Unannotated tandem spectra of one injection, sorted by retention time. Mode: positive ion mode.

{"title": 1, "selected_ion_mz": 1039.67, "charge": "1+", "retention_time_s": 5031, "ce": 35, "ions": [[502.34, 37], [503.45, 9], [520.34, 100], [521.39, 28], [534.33, 8], [535.44, 3], [623.26, 10], [624.38, 3]]}

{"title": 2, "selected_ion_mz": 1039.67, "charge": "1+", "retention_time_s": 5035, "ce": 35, "ions": [[502.41, 34], [520.33, 100], [534.49, 7], [623.34, 8]]}

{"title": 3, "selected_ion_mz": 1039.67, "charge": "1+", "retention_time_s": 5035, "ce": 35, "ions": [[502.40, 33], [503.52, 6], [520.32, 100], [521.31, 17], [534.41, 6], [623.26, 8], [624.30, 2]]}

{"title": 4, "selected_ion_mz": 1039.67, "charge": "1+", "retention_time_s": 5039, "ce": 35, "ions": [[502.36, 35], [520.35, 100], [534.32, 7], [623.23, 8]]}

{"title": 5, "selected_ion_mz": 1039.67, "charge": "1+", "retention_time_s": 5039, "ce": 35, "ions": [[502.35, 29], [503.37, 8], [520.36, 100], [521.43, 18], [534.37, 6], [623.25, 9]]}

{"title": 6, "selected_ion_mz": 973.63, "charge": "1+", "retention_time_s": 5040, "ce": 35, "ions": [[452.10, 36], [453.15, 87], [454.49, 32], [466.26, 17], [503.76, 68], [520.13, 100], [521.45, 14], [522.40, 55], [625.47, 10], [901.61, 25], [956.19, 37]]}

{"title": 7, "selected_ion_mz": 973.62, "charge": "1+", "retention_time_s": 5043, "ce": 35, "ions": [[435.14, 9], [453.35, 100], [454.31, 40], [503.24, 20], [520.29, 61], [522.30, 78], [555.90, 25], [612.14, 36], [650.57, 10], [661.07, 10], [914.41, 24], [927.38, 18]]}

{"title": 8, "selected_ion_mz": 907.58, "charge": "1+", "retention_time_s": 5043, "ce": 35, "ions": [[313.38, 17], [436.06, 17], [454.21, 100], [490.38, 2], [522.26, 4], [705.64, 2], [888.76, 3]]}

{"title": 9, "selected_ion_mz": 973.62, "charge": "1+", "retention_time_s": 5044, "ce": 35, "ions": [[350.48, 51], [435.45, 39], [454.54, 39], [504.69, 45], [520.83, 48], [521.45, 100], [556.52, 24], [679.64, 22], [840.64, 88], [919.49, 77], [929.90, 48]]}

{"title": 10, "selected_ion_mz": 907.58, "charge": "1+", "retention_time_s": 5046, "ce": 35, "ions": [[313.33, 38], [436.19, 15], [454.24, 100], [845.51, 3], [889.37, 3]]}

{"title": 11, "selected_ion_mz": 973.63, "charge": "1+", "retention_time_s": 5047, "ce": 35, "ions": [[589.11, 77], [785.76, 100], [929.14, 51], [941.97, 90]]}

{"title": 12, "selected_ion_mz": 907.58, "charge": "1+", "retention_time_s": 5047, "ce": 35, "ions": [[282.40, 3], [283.21, 3], [313.18, 15], [314.43, 11], [425.05, 3], [436.07, 11], [437.29, 11], [454.19, 100], [455.07, 51], [506.49, 3], [664.52, 5], [679.49, 3], [846.95, 4], [889.41, 9]]}

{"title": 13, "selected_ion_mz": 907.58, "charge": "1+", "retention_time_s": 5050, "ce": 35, "ions": [[313.35, 17], [393.01, 2], [436.19, 17], [454.20, 100], [889.00, 5]]}

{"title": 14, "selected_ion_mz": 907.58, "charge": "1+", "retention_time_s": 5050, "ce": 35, "ions": [[313.21, 25], [314.40, 12], [359.45, 5], [436.26, 17], [437.20, 14], [454.06, 100], [455.18, 45], [658.50, 2], [684.58, 2], [747.43, 3], [888.92, 2], [889.62, 4], [890.37, 4]]}

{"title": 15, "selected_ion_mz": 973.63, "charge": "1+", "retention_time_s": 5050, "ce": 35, "ions": [[440.02, 17], [447.73, 31], [522.06, 25], [557.93, 77], [751.43, 15], [887.64, 16], [916.61, 31], [931.71, 12], [961.76, 100]]}

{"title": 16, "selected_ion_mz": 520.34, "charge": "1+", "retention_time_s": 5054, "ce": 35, "ions": [[184.05, 37], [502.36, 100]]}

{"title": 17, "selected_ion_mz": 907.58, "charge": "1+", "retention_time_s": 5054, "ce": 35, "ions": [[313.23, 6], [408.16, 3], [436.20, 18], [437.32, 8], [454.21, 100], [455.30, 53], [539.22, 2], [790.77, 2], [820.56, 4], [889.90, 4]]}

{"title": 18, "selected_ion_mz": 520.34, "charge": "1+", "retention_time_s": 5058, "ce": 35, "ions": [[184.04, 32], [502.34, 100]]}

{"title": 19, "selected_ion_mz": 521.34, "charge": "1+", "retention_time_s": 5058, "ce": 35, "ions": [[183.96, 35], [185.07, 7], [502.52, 23], [503.40, 100]]}

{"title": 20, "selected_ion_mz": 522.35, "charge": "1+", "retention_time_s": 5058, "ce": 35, "ions": [[183.99, 38], [184.98, 15], [186.02, 5], [337.26, 37], [503.34, 65], [504.36, 100]]}

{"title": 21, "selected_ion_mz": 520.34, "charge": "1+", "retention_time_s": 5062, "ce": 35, "ions": [[184.06, 38], [502.36, 100]]}

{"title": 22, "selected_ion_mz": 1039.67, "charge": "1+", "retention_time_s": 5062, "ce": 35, "ions": [[502.45, 34], [520.33, 100], [534.41, 6], [623.37, 6], [980.59, 2]]}

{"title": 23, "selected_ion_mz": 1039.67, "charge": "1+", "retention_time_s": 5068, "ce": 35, "ions": [[502.50, 31], [520.29, 100], [534.42, 8], [623.20, 8]]}

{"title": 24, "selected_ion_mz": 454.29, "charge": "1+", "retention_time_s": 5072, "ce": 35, "ions": [[283.20, 4], [313.39, 17], [314.28, 71], [319.35, 3], [355.86, 2], [364.85, 2], [394.00, 6], [409.28, 3], [436.53, 7], [437.16, 100]]}

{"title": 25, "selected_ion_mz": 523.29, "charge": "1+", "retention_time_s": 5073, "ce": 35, "ions": [[184.00, 2], [186.06, 3], [337.24, 21], [338.34, 100], [351.21, 2], [504.38, 8], [505.20, 24]]}

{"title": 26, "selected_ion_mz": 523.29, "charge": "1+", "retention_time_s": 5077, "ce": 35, "ions": [[337.25, 20], [338.34, 100], [504.51, 6], [505.28, 18]]}

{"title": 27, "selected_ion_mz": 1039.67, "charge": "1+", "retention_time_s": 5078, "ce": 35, "ions": [[502.47, 50], [520.33, 100], [522.37, 3], [534.38, 6], [623.29, 9], [980.81, 8]]}

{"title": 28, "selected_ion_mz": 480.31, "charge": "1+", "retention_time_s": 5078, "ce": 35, "ions": [[252.84, 3], [339.32, 100], [422.06, 4], [461.19, 2], [462.25, 12]]}

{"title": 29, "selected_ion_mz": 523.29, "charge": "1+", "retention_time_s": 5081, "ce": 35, "ions": [[337.26, 18], [338.26, 100], [351.26, 2], [504.58, 7], [505.28, 16]]}

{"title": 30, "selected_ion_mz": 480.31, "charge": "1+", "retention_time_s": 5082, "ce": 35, "ions": [[339.39, 100], [462.16, 6]]}

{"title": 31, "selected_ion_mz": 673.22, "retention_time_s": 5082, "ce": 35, "ions": [[235.28, 12], [237.07, 14], [253.25, 11], [269.42, 22], [295.13, 25], [299.16, 19], [308.37, 15], [350.24, 13], [359.93, 17], [375.17, 16], [380.26, 22], [393.58, 11], [418.39, 16], [425.18, 13], [444.31, 20], [451.38, 11], [455.17, 12], [485.19, 30], [500.19, 20], [501.37, 14], [509.19, 14], [547.01, 14], [583.40, 13], [586.48, 15], [587.45, 13], [596.94, 14], [598.96, 20], [603.45, 29], [612.19, 22], [615.40, 16], [617.52, 11], [618.25, 19], [627.18, 26], [641.27, 16], [653.88, 21], [654.74, 100]]}

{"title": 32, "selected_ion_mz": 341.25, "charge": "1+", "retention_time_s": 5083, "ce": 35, "ions": [[247.18, 3], [307.22, 7], [325.18, 100]]}

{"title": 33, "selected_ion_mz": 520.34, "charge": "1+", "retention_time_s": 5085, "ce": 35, "ions": [[183.98, 42], [502.37, 100]]}

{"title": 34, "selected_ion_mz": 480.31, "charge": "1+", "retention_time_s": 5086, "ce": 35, "ions": [[339.34, 100], [462.11, 7]]}

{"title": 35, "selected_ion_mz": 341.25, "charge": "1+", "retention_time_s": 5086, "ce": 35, "ions": [[247.03, 3], [307.21, 7], [325.19, 100]]}

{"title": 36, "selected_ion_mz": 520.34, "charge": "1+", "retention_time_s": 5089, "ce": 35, "ions": [[184.05, 41], [502.44, 100]]}

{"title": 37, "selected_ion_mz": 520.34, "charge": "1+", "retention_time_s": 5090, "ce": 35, "ions": [[184.01, 11], [184.98, 3], [337.26, 100], [503.38, 24], [504.34, 17]]}

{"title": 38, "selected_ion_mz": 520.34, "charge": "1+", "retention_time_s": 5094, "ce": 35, "ions": [[183.95, 39], [502.36, 100]]}

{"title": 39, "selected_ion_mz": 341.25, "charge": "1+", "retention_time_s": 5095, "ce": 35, "ions": [[120.97, 5], [134.99, 6], [149.02, 4], [157.03, 2], [173.07, 2], [187.05, 2], [217.11, 4], [231.13, 4], [245.20, 4], [247.12, 9], [299.20, 3], [305.20, 3], [323.21, 100]]}

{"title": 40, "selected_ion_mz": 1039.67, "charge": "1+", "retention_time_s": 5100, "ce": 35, "ions": [[443.13, 3], [502.32, 31], [520.35, 100], [534.44, 12], [540.40, 3], [623.39, 8], [751.66, 2], [775.27, 2]]}

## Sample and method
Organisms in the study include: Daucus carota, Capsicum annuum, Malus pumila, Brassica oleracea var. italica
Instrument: LTQ-FT (Thermo Fisher Scientific)
Sample: isolate: KDRI2022_SE62_KP003; tissue: root; organism: Daucus carota
Data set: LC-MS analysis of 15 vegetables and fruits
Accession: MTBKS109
